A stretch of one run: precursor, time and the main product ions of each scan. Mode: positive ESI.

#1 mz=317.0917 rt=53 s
77.0382, 32
99.0026, 43
105.0335, 527
106.0370, 39
126.0114, 887
128.0085, 48
130.9999, 38
144.0213, 120
149.0596, 999
150.0649, 75
170.0398, 56
195.0308, 26
198.0357, 31

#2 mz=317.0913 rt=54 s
71.9918, 30
95.0489, 24
99.0018, 102
105.0339, 524
106.0371, 36
126.0120, 934
127.0143, 53
128.0089, 25
131.0022, 35
144.0222, 59
149.0125, 33
149.0593, 999
150.0632, 84
151.0658, 30
164.9883, 20
170.0359, 21
195.0310, 37
198.0333, 31
213.0432, 81
261.1479, 23

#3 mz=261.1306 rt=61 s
125.0959, 39
131.0016, 154
149.0132, 164
167.0245, 72
261.1309, 999

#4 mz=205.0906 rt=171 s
100.9910, 860
113.0366, 176
117.0388, 138
119.0015, 566
124.9909, 112
126.0431, 129
133.0187, 61
137.0120, 233
139.0514, 610
143.0013, 141
145.0161, 999
148.0571, 148
155.0235, 84
159.0321, 64
161.0115, 76
161.0637, 365
163.0267, 917
179.0218, 87
181.0372, 478
183.0784, 183
189.0426, 626
205.0904, 162

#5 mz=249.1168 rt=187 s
100.9922, 307
111.0444, 71
119.0019, 257
126.0443, 65
137.0120, 69
139.0520, 102
145.0176, 714
148.0557, 128
152.0602, 89
161.0647, 663
163.0282, 699
174.0714, 95
175.0292, 83
181.0392, 405
183.0788, 254
189.0456, 595
205.0894, 275
207.0550, 999
225.0652, 160
227.1042, 294
233.0705, 747
249.1183, 285

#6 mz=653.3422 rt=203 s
246.9851, 10
267.1584, 20
337.1067, 328
338.1106, 54
339.1109, 11
531.1349, 12
653.3412, 999

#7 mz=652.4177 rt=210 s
89.0612, 137
131.0730, 47
133.0874, 298
177.1141, 106
221.1446, 23
228.9693, 51
307.1525, 44
337.1082, 999
337.1689, 24
338.1114, 129
339.1121, 29
339.1877, 34
341.1612, 43
365.1381, 66
561.2194, 32
635.3985, 41
636.3925, 28
652.4171, 31

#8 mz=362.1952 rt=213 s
89.0643, 228
105.0346, 999
120.0468, 146
133.0891, 170
137.0581, 116
163.0779, 981
189.0445, 167
217.0500, 118
225.0730, 128
227.0602, 312
233.0728, 134
245.0707, 339
263.0820, 228
359.6901, 348
362.1941, 499

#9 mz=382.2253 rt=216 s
87.0453, 522
89.0625, 971
133.0898, 545
174.0750, 698
189.0422, 562
207.0558, 579
218.1017, 999
227.1067, 494
233.0684, 800
240.1165, 698
249.1132, 505
251.0812, 931
277.0954, 647
321.1272, 562
359.1884, 863
359.6894, 670
365.1550, 550

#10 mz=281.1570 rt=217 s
98.9765, 113
105.0718, 98
107.0504, 999
108.0530, 77
116.9869, 53
117.0717, 38
132.0599, 37
133.0665, 514
134.0722, 36
134.9983, 37
143.0873, 30
145.0676, 82
147.0821, 280
158.9986, 37
159.0817, 33
161.0983, 79
177.0072, 50
187.1137, 138
189.0237, 31
207.0345, 40
225.0449, 55

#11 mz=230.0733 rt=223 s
77.0403, 56
95.0489, 30
100.9939, 21
105.0351, 999
106.0380, 66
117.0035, 25
145.0185, 44
147.9857, 57
149.0614, 467
150.0650, 56
160.9936, 288
163.0307, 43
165.9952, 67
179.0044, 338
180.0085, 22
184.0078, 92
197.0149, 358
198.0178, 26
202.0200, 24
215.0252, 403

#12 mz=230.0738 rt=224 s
77.0405, 72
105.0353, 999
106.0376, 126
149.0615, 642
150.0640, 54
160.9918, 153
163.0274, 46
165.9982, 53
179.0032, 239
184.0079, 51
197.0151, 211
215.0253, 319
216.0290, 47

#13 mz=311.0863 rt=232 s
92.0513, 152
108.0463, 397
109.0496, 23
110.0620, 21
127.0519, 44
141.0560, 48
154.0636, 109
155.0711, 68
156.0139, 357
156.0794, 999
157.0509, 23
157.0818, 57
173.0612, 87
218.0264, 82
230.0836, 44
245.1074, 106
311.0862, 156

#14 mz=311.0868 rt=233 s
92.0515, 179
108.0465, 422
109.0487, 22
110.0626, 23
127.0518, 42
141.0554, 47
154.0634, 123
155.0710, 60
156.0139, 330
156.0795, 999
157.0511, 26
157.0821, 45
173.0615, 90
218.0277, 72
230.0840, 46
245.1072, 96
311.0862, 120

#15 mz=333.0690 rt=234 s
105.0351, 276
149.0624, 999
150.0652, 133
255.1226, 63
275.1225, 43
331.2107, 62
333.0677, 116

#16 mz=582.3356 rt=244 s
80.0555, 43
87.0464, 51
89.0616, 149
102.0681, 51
124.0834, 62
133.0894, 225
166.0919, 64
177.1170, 89
181.0482, 40
221.1437, 38
249.1497, 35
265.1080, 41
265.1454, 35
267.1236, 39
269.1443, 45
271.0902, 43
277.1032, 37
283.1239, 37
337.1108, 187
365.1498, 73
579.3240, 105
582.3372, 999

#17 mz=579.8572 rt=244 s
73.0321, 101
80.0571, 174
89.0613, 469
102.0702, 355
115.0771, 104
126.0255, 165
133.0881, 999
139.0104, 101
146.0973, 112
159.1210, 129
177.1168, 679
267.1221, 206
337.1100, 405
365.1410, 163

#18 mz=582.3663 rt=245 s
73.0313, 297
87.0453, 199
89.0624, 999
90.0665, 108
102.0706, 319
115.0782, 125
123.0849, 98
124.0839, 377
133.0889, 976
146.0977, 104
149.0133, 178
177.1170, 369
228.9751, 180
246.9856, 228
277.1014, 98
337.1098, 435
365.1493, 109
469.1685, 212
487.1796, 288
488.1777, 132
558.0248, 225
580.3246, 98

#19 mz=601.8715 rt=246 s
89.0625, 631
102.0698, 258
133.0883, 999
144.0784, 160
146.0964, 102
166.0928, 213
177.1190, 421
221.1449, 102
228.9693, 234
246.9844, 241
267.1222, 119
337.1140, 193
337.2098, 105
365.1504, 176
405.1779, 107
487.1754, 110
491.1470, 108

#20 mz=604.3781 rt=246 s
73.0305, 112
80.0568, 179
89.0620, 696
102.0696, 394
105.0353, 73
124.0839, 461
133.0886, 999
134.0912, 114
146.0979, 110
177.1158, 491
178.1208, 71
221.1413, 104
222.1474, 73
228.9731, 74
246.9849, 131
268.9714, 97
337.1130, 74
337.2225, 77
365.1485, 196
487.1809, 123
601.3405, 72
601.8478, 92

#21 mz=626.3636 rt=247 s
89.0623, 41
133.0883, 46
144.0790, 34
166.0927, 23
177.1152, 56
246.9843, 21
337.1116, 38
456.9998, 26
477.0082, 21
478.0001, 28
479.0028, 24
540.0140, 28
541.0193, 108
542.0240, 25
559.0336, 35
622.0446, 48
623.0466, 999
623.3568, 61
623.8563, 54
624.0490, 291
626.3633, 941

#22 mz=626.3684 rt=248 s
89.0624, 69
102.0691, 30
124.0823, 25
133.0892, 108
155.1022, 21
177.1162, 38
393.9763, 24
414.9881, 22
477.0092, 22
477.9959, 24
479.0039, 30
540.0222, 26
541.0217, 125
542.0212, 38
559.0321, 40
622.0439, 43
623.0473, 999
623.3517, 22
623.8516, 20
624.0481, 281
626.3648, 209

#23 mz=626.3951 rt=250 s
89.0616, 40
133.0893, 51
151.0428, 28
337.1100, 32
478.0032, 26
479.0013, 41
540.0284, 21
541.0226, 105
559.0307, 32
622.0443, 36
623.0471, 999
624.0482, 256

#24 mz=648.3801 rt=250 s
73.0317, 53
87.0471, 81
89.0621, 363
90.0665, 62
102.0709, 92
111.0750, 55
124.0831, 147
133.0896, 644
134.0906, 55
144.0799, 42
146.0962, 49
155.1018, 57
166.0948, 49
177.1163, 194
228.9720, 50
246.9853, 60
337.1133, 780
338.1128, 57
365.1483, 54
645.3632, 63
645.8734, 62
648.3765, 999

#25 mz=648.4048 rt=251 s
73.0306, 95
80.0563, 86
87.0457, 78
89.0613, 651
102.0699, 196
111.0762, 61
124.0835, 207
133.0883, 806
155.1023, 91
163.0804, 52
175.1062, 59
177.1157, 346
209.0799, 46
217.0889, 56
221.1435, 67
228.9707, 57
247.0862, 54
303.1157, 181
309.2054, 48
337.1111, 999
338.1138, 165
365.1442, 117

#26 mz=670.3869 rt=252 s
87.0480, 29
89.0621, 83
102.0695, 15
124.0834, 47
133.0891, 142
134.0910, 15
144.0794, 42
146.0966, 16
155.1013, 17
166.0926, 36
177.1149, 91
209.0809, 13
221.1438, 31
265.1651, 14
337.1101, 35
365.1459, 18
366.1511, 16
383.1802, 13
667.3749, 78
667.8746, 41
668.3754, 42
670.3857, 999

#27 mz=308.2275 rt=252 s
105.0355, 40
122.0620, 85
123.0453, 40
123.0701, 33
136.0786, 88
150.0936, 27
178.1253, 29
179.1345, 157
215.0261, 52
247.0891, 34
251.1293, 35
262.2245, 103
290.2161, 512
291.2225, 63
308.2271, 999

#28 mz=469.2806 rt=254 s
73.0306, 241
73.0672, 54
80.0553, 192
87.0457, 172
89.0609, 809
102.0689, 155
124.0812, 323
131.0050, 57
131.0728, 70
133.0869, 999
144.0790, 73
146.0948, 105
177.1129, 334
178.1172, 91
207.0568, 63
237.1116, 53
251.0856, 94
305.1569, 52
349.1917, 63
393.2121, 130
437.2413, 141
467.2557, 97

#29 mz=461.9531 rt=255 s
73.0298, 564
80.0556, 356
87.0450, 181
89.0613, 999
90.0661, 56
102.0689, 293
111.0743, 59
124.0815, 138
133.0871, 989
139.0741, 72
146.1011, 68
152.0605, 84
174.0731, 60
175.0307, 68
177.1130, 370
197.0144, 60
233.0777, 99
251.0820, 68
277.0992, 76
297.1241, 57
449.1663, 62
459.2156, 56

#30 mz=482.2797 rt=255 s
73.0307, 271
87.0456, 154
89.0612, 999
102.0684, 158
124.0820, 366
126.0257, 140
133.0872, 979
134.0920, 84
137.0600, 94
144.0781, 213
155.1002, 102
174.0741, 152
177.1131, 591
196.0900, 132
233.0723, 138
240.1158, 100
243.1196, 95
251.0854, 157
393.2103, 86
437.2369, 166

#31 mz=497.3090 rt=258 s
73.0296, 184
87.0455, 160
89.0609, 999
102.0683, 291
117.0924, 80
124.0808, 310
133.0868, 932
144.0786, 134
146.0952, 157
177.1145, 304
189.0453, 86
209.0804, 75
221.1415, 167
223.0927, 72
305.1571, 76
337.1052, 103
349.1821, 87
391.1945, 70
393.2105, 100
437.2353, 157
481.2640, 133
495.2894, 89

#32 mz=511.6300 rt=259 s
73.0302, 92
80.0557, 130
87.0460, 106
89.0604, 666
102.0679, 257
124.0820, 124
133.0872, 999
134.0902, 122
144.0773, 187
146.0945, 102
155.1002, 85
166.0917, 83
177.1127, 622
196.0881, 80
221.1402, 94
233.0708, 94
277.1002, 57
321.1253, 62
349.1873, 97
393.2111, 122
437.2372, 105
481.2629, 66

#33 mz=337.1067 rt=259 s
131.0012, 92
149.0583, 42
151.0092, 34
151.0706, 44
161.0950, 36
209.0787, 58
215.0225, 42
303.1262, 34
335.1846, 999
337.1051, 282

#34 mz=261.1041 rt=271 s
95.0491, 60
96.0050, 35
105.0301, 81
106.0322, 40
123.0780, 43
130.9986, 211
149.0088, 63
157.0121, 36
160.9855, 85
161.9906, 54
167.0171, 52
175.0288, 36
178.9972, 167
197.0085, 94
200.9963, 43
215.0182, 115
216.0191, 51
219.1700, 63
261.1046, 999

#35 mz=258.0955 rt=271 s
77.0372, 48
105.0313, 999
106.0356, 44
115.0033, 28
130.9980, 40
133.0154, 39
147.9816, 20
149.0087, 28
160.9868, 101
163.0712, 356
164.0734, 23
165.9902, 21
178.9975, 195
193.0111, 29
197.0080, 307
202.0122, 22
209.0633, 21
215.0179, 257

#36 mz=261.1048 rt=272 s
77.0352, 30
105.0323, 104
115.0050, 32
123.0775, 36
130.9981, 131
149.0093, 73
160.9898, 61
161.9910, 46
167.0201, 42
178.9978, 35
185.0508, 33
197.0080, 90
215.0170, 93
219.1718, 56
261.1043, 999

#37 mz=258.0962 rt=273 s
77.0367, 63
79.0532, 44
81.0318, 33
85.0272, 111
93.0682, 39
95.0476, 32
105.0314, 999
105.0673, 38
106.0346, 60
112.9881, 50
119.0825, 40
130.9987, 65
144.0995, 48
149.0091, 48
160.9867, 67
162.1088, 128
163.0720, 342
164.0761, 54
167.0196, 60
178.9972, 156
197.0078, 206
215.0179, 135

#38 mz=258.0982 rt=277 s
77.0379, 53
95.0473, 28
105.0323, 999
106.0345, 93
112.9895, 48
115.0061, 34
131.0006, 59
133.0116, 31
137.0945, 37
147.9818, 49
149.0098, 32
160.9893, 380
163.0724, 304
165.9883, 49
178.9991, 431
184.0009, 34
191.0558, 33
197.0099, 437
198.0180, 37
202.0121, 38
215.0202, 581
216.0229, 39

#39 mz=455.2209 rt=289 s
121.1016, 58
123.0419, 70
157.0169, 84
171.0976, 64
189.1117, 55
193.0819, 58
195.0912, 55
207.0514, 61
207.0989, 65
209.0744, 153
211.0910, 315
243.0533, 56
245.1320, 124
267.1169, 433
453.2619, 100
455.2208, 999

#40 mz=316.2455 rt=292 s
85.0281, 705
105.0321, 605
106.0351, 91
107.0840, 38
144.1003, 78
149.0122, 50
149.0582, 999
150.0604, 146
155.1410, 49
209.0578, 40
257.1708, 56
316.2457, 118

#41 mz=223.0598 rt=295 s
123.0779, 78
151.0216, 91
169.0350, 101
190.9998, 616
191.9991, 66
192.9985, 95
207.0296, 652
208.0358, 92
209.0096, 999
210.0111, 77
211.0057, 78

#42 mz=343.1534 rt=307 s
85.0268, 65
105.0326, 999
106.0360, 117
121.0295, 101
123.0803, 75
130.9996, 74
137.0966, 53
149.0600, 52
163.0738, 663
164.0769, 47

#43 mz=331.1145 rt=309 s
81.0680, 39
93.0675, 58
105.0322, 281
119.0817, 43
121.0269, 603
122.0358, 49
130.9996, 74
149.0574, 999
150.0593, 67
165.0521, 457
166.0563, 61
179.1028, 54

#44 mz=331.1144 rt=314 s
93.0688, 54
97.0635, 41
105.0326, 549
107.0844, 44
121.0273, 464
121.0998, 38
139.0080, 59
149.0108, 44
149.0575, 999
150.0599, 118
157.0153, 47
165.0520, 901
166.0594, 58

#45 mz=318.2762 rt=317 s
105.0328, 134
123.0775, 44
124.9888, 38
149.0081, 64
149.0585, 222
150.0633, 49
203.1402, 208
219.1714, 999
220.1761, 124

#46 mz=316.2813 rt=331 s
105.0320, 719
106.0342, 66
123.0777, 45
130.9987, 63
149.0577, 999
150.0604, 167
175.0242, 90

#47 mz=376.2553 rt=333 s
125.0694, 33
126.0538, 26
149.0108, 11
149.0580, 19
157.0172, 10
208.1421, 44
209.1258, 159
210.1287, 22
218.1262, 96
219.1094, 22
260.1465, 11
274.1852, 22
275.1726, 133
276.1768, 20
292.1986, 304
293.1842, 143
294.1843, 36
302.1827, 303
303.1855, 54
343.2212, 11
358.2448, 29
376.2544, 999

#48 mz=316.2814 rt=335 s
81.0686, 58
83.0845, 45
91.0533, 44
93.0682, 76
95.0862, 50
105.0321, 616
106.0362, 119
107.0840, 41
109.1001, 52
130.9980, 35
149.0580, 999
150.0601, 103
157.0129, 50
166.0737, 38
193.0330, 37
250.2475, 41
262.2506, 46
280.2577, 190
298.2700, 80

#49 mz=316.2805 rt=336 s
81.0687, 69
83.0843, 57
93.0686, 65
95.0840, 155
97.0639, 55
105.0322, 926
105.0677, 67
106.0353, 160
107.0833, 72
121.0991, 171
123.0780, 62
130.9978, 54
149.0575, 999
150.0616, 199
166.9846, 58
171.0319, 53
262.2466, 139
280.2621, 197

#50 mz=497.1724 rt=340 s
123.0408, 48
133.0848, 31
137.0568, 42
178.0914, 31
179.0648, 33
195.0979, 40
207.0470, 32
209.0780, 41
215.0211, 40
217.0716, 38
233.0756, 286
234.0790, 37
251.0855, 40
255.1188, 34
257.0697, 37
267.1164, 37
337.0954, 34
369.1848, 33
381.0881, 304
382.0963, 101
495.2458, 39
497.1705, 999

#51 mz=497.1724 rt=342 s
107.0800, 54
109.0624, 56
121.0613, 88
123.0759, 75
129.0500, 124
151.0724, 60
167.1023, 56
171.0307, 70
193.0437, 75
197.0752, 87
203.0612, 56
209.0788, 52
233.0743, 118
239.0574, 52
253.1011, 81
261.1119, 77
277.0658, 307
293.1331, 54
375.1346, 167
381.0871, 128
497.1727, 999

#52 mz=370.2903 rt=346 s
81.0686, 73
85.0278, 999
93.0686, 52
95.0835, 72
97.0644, 52
105.0353, 49
107.0833, 56
121.0992, 93
123.0385, 70
135.1147, 65
144.0991, 149
149.0088, 77
175.0211, 48
191.1755, 115
209.1905, 59
268.2634, 54
311.2143, 182
370.2910, 444

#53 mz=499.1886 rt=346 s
99.0801, 48
123.0382, 85
129.0492, 62
149.0555, 70
157.0121, 107
161.1292, 41
183.0634, 36
189.0418, 41
193.0807, 59
197.0763, 62
233.0771, 161
253.1380, 41
261.1060, 39
277.0528, 41
289.1001, 107
375.1344, 61
377.1533, 58
377.2210, 74
437.2547, 73
497.1715, 274
497.2668, 114
499.1867, 999

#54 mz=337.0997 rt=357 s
77.0383, 23
95.0471, 12
105.0320, 425
106.0356, 91
149.0575, 231
150.0609, 97
160.9882, 92
161.9924, 23
165.9902, 10
178.9984, 144
180.0014, 24
197.0090, 155
198.0116, 36
205.0109, 9
215.0191, 176
216.0221, 44
229.0440, 10
233.0257, 12
267.0479, 14
268.0518, 9
285.0594, 23
337.0987, 999

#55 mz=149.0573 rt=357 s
77.0379, 223
81.0329, 26
95.0478, 101
105.0321, 999
106.0355, 77
149.0569, 161

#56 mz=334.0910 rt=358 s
105.0320, 564
106.0354, 40
149.0572, 999
150.0605, 82
160.9884, 97
178.9985, 109
197.0089, 128
215.0192, 137

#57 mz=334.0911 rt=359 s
105.0321, 542
106.0355, 40
149.0573, 999
150.0606, 87
160.9885, 86
178.9987, 100
197.0094, 112
215.0195, 120

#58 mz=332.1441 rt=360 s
105.0320, 484
106.0354, 32
149.0572, 999
150.0605, 68
160.9884, 69
178.9987, 83
197.0086, 97
215.0192, 103

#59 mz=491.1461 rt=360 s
105.0319, 699
106.0353, 63
149.0572, 999
150.0605, 109
160.9887, 101
178.9990, 117
197.0087, 138
215.0192, 146
249.0399, 60
267.0499, 110
273.0718, 35
285.0601, 112
334.0906, 992
335.0934, 116
345.0586, 55
371.0744, 215
372.0785, 55
389.0849, 136
390.0878, 30
475.0993, 463
476.1022, 147
477.1036, 28

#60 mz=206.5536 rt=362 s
77.0367, 115
95.0491, 70
105.0322, 999
116.9986, 49
147.9809, 118
160.9884, 530
165.9913, 93
178.9983, 631
180.0003, 52
184.0020, 149
197.0093, 648
202.0122, 55

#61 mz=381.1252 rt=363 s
105.0315, 139
135.0775, 31
149.0574, 215
150.0601, 55
151.0647, 34
160.9876, 23
178.9985, 31
197.0053, 53
205.0809, 21
215.0198, 35
285.0606, 34
355.2108, 34
381.1239, 999

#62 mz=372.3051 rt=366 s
85.0274, 507
105.0317, 267
106.0351, 26
144.0990, 111
149.0573, 999
150.0604, 68
160.9891, 25
163.0702, 21
178.9987, 31
215.0228, 24
313.2336, 65
372.3050, 265

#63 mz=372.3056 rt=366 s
81.0695, 28
83.0847, 23
85.0276, 495
95.0847, 32
105.0321, 313
125.0932, 21
144.0990, 53
149.0571, 999
150.0609, 61
178.9962, 33
197.0109, 20
211.2014, 30
215.0184, 30
267.0480, 33
313.2280, 60
372.3051, 267

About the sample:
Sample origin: Homo sapiens
Instrument: maXis
Sample: material: infant stool; clinical group: preterm infant; method: C18 RP-UHPLC, positive mode, Bruker maXis
Project: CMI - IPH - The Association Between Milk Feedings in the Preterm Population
